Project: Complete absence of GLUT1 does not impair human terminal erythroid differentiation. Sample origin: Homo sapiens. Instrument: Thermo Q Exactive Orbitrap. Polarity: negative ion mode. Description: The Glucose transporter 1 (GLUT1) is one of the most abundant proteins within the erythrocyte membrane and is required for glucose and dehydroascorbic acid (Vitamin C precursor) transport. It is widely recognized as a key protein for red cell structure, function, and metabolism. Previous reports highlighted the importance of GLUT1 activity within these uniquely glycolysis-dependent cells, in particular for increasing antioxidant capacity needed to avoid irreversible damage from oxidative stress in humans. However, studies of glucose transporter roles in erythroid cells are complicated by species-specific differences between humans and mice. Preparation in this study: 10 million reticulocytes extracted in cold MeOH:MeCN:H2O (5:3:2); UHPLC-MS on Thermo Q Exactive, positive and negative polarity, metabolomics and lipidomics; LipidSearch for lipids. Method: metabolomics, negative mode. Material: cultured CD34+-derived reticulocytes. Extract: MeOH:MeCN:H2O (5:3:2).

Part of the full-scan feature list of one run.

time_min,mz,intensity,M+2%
3.68,170.045,8.5e3,-
3.68,453.270,6.2e4,-
3.68,445.238,5.4e4,-
3.68,365.164,3.7e4,-
3.68,221.121,3.1e4,-
3.68,513.358,2.6e4,-
3.68,821.646,2.5e4,-
3.68,407.265,2.2e4,-
3.68,571.325,1.9e4,-
3.68,425.185,1.9e4,-
3.68,513.393,1.9e4,-
3.68,742.500,1.7e4,-
3.68,755.526,1.3e4,-
3.68,823.645,1.3e4,-
3.68,116.961,1.2e4,-
3.68,145.086,1.1e4,-
3.68,276.053,1.0e4,-
3.68,229.144,9.6e3,-
3.68,185.154,9.4e3,-
3.68,395.239,9.2e3,-
3.68,573.108,7.6e3,-
3.68,351.072,7.1e3,-
3.68,357.246,6.4e3,-
3.68,325.311,6.1e3,-
3.69,297.279,2.1e4,-
3.69,316.778,7.6e3,-
3.69,173.117,7.2e3,-
3.70,125.898,1.8e4,-
3.70,161.099,1.0e4,-
3.70,389.273,1.0e4,-
3.70,287.079,8.3e3,-
3.70,84.027,1.1e4,-
3.70,256.846,9.8e3,-
3.71,115.943,9.9e3,-
3.71,617.482,4.6e4,-
3.71,136.862,4.5e4,-
3.71,671.446,4.2e4,-
3.71,703.597,4.2e4,-
3.71,142.923,4.1e4,-
3.71,306.200,3.5e4,-
3.71,411.169,3.4e4,-
3.71,738.508,3.2e4,-
3.71,653.458,3.0e4,-
3.71,822.577,2.3e4,-
3.71,722.470,2.0e4,-
3.71,718.990,1.9e4,-
3.71,200.985,1.9e4,-
3.71,785.669,1.9e4,-
3.71,212.998,1.6e4,-
3.71,800.453,1.2e4,-
3.72,766.515,5.3e4,-
3.72,640.292,4.9e4,-
3.72,794.546,4.4e4,36
3.72,692.472,4.1e4,-
3.72,288.072,4.0e4,-
3.72,161.934,4.0e4,-
3.72,305.032,3.9e4,-
3.72,705.480,3.8e4,-
3.72,582.881,3.0e4,-
3.72,257.939,2.9e4,-
3.72,709.462,2.9e4,-
3.72,726.544,2.7e4,-
3.72,844.479,2.5e4,-
3.72,383.010,2.3e4,-
3.72,820.560,2.1e4,-
3.72,696.453,2.0e4,-
3.72,421.148,2.0e4,-
3.72,778.577,2.0e4,100
3.72,259.118,2.0e4,-
3.72,470.261,1.9e4,-
3.72,156.029,1.3e4,-
3.72,250.144,1.3e4,-
3.72,289.129,1.3e4,-
3.72,819.550,1.2e4,-
3.72,824.578,1.1e4,-
3.72,157.024,1.0e4,-
3.72,140.034,9.8e3,-
3.72,691.462,8.6e3,-
3.73,888.470,4.1e4,-
3.73,832.607,3.8e4,-
3.73,796.512,3.4e4,-
3.73,468.136,3.1e4,-
3.73,770.569,2.9e4,-
3.73,736.492,2.6e4,-
3.73,782.498,1.9e4,-
3.73,720.498,1.7e4,-
3.73,862.559,1.4e4,-
3.73,347.134,1.3e4,-
3.73,728.559,1.3e4,-
3.73,586.356,1.3e4,-
3.73,470.151,5.5e4,-
3.73,508.340,4.1e4,-
3.73,830.591,3.9e4,-
3.73,116.034,3.8e4,-
3.73,189.058,3.8e4,-
3.73,760.512,3.7e4,-
3.73,828.575,2.9e4,-
3.73,245.103,2.9e4,-
3.73,784.513,2.5e4,-
3.73,760.549,2.4e4,-
3.73,202.046,2.4e4,-
3.73,159.040,2.4e4,-
3.73,203.055,2.0e4,-
3.73,231.123,1.9e4,-
3.73,844.606,1.8e4,-
3.73,462.299,1.8e4,-
3.73,750.523,1.7e4,-
3.73,854.592,1.7e4,-
3.73,764.579,1.6e4,-
3.73,478.293,1.6e4,-
3.73,271.118,1.4e4,-
3.73,858.522,1.4e4,-
3.73,243.087,1.2e4,-
3.74,152.985,6.2e4,-
3.74,138.889,5.7e4,-
3.74,187.060,5.5e4,-
3.74,277.051,4.9e4,-
3.74,341.109,4.5e4,-
3.74,578.346,4.2e4,-
3.74,868.487,4.0e4,-
3.74,790.596,3.9e4,-
3.74,816.575,3.8e4,-
3.74,170.045,3.6e4,-
3.74,175.042,3.4e4,-
3.74,159.047,3.3e4,-
3.74,818.591,3.1e4,-
3.74,231.087,3.0e4,-
3.74,452.278,2.9e4,-
3.74,636.349,2.7e4,-
3.74,379.082,2.6e4,-
3.74,229.071,2.5e4,-
3.74,308.098,2.4e4,-
3.74,229.107,2.3e4,-
3.74,554.382,2.3e4,-
3.74,243.123,2.3e4,-
3.74,747.566,2.2e4,-
3.74,189.076,2.1e4,-
3.74,130.049,2.1e4,-
3.74,173.056,2.0e4,-
3.74,650.365,2.0e4,-
3.74,205.053,1.9e4,-
3.74,203.092,1.8e4,-
3.74,203.074,1.8e4,-
3.74,357.059,1.8e4,-
3.74,890.470,1.7e4,-
3.74,848.482,1.7e4,-
3.74,102.018,1.7e4,-
3.74,158.081,1.5e4,-
3.74,199.097,1.5e4,-
3.74,193.053,1.5e4,-
3.74,273.134,1.4e4,-
3.74,177.058,1.4e4,-
3.74,273.098,1.2e4,-
3.74,126.055,1.2e4,-
3.74,287.113,1.2e4,-
3.74,144.065,1.2e4,-
3.74,257.103,1.1e4,-
3.75,131.034,5.5e4,-
3.75,93.000,4.7e4,-
3.75,743.139,4.3e4,-
3.75,161.026,3.9e4,-
3.75,315.893,3.6e4,-
3.75,104.952,3.4e4,-
3.75,173.044,3.4e4,-
3.75,163.042,3.3e4,-
3.75,142.050,3.2e4,-
3.75,461.116,2.7e4,-
3.75,225.025,2.3e4,-
3.75,96.920,2.0e4,-
3.75,175.060,2.0e4,-
3.75,315.075,1.8e4,-
3.75,217.107,1.5e4,-
3.75,257.139,1.5e4,-
3.75,221.081,1.2e4,-
3.75,234.975,6.1e4,-
3.75,176.894,5.5e4,-
3.75,161.044,4.8e4,-
3.75,165.018,4.8e4,-
3.75,183.044,4.7e4,-
3.75,201.112,4.6e4,-
3.75,240.058,4.5e4,-
3.75,144.922,4.2e4,-
3.75,121.942,4.1e4,-
3.75,129.054,4.0e4,-
3.75,153.867,3.9e4,-
3.75,185.060,3.4e4,-
3.75,125.898,3.2e4,-
3.75,297.047,3.1e4,-
3.75,190.014,2.9e4,-
3.75,185.081,2.8e4,-
3.75,98.023,2.8e4,-
3.75,241.217,2.8e4,-
3.75,201.905,2.7e4,-
3.75,128.958,2.4e4,-
3.75,161.034,2.3e4,-
3.75,155.864,2.2e4,-
3.75,159.029,2.2e4,-
3.75,74.989,2.1e4,-
3.75,167.037,2.1e4,-
3.75,213.185,1.8e4,-
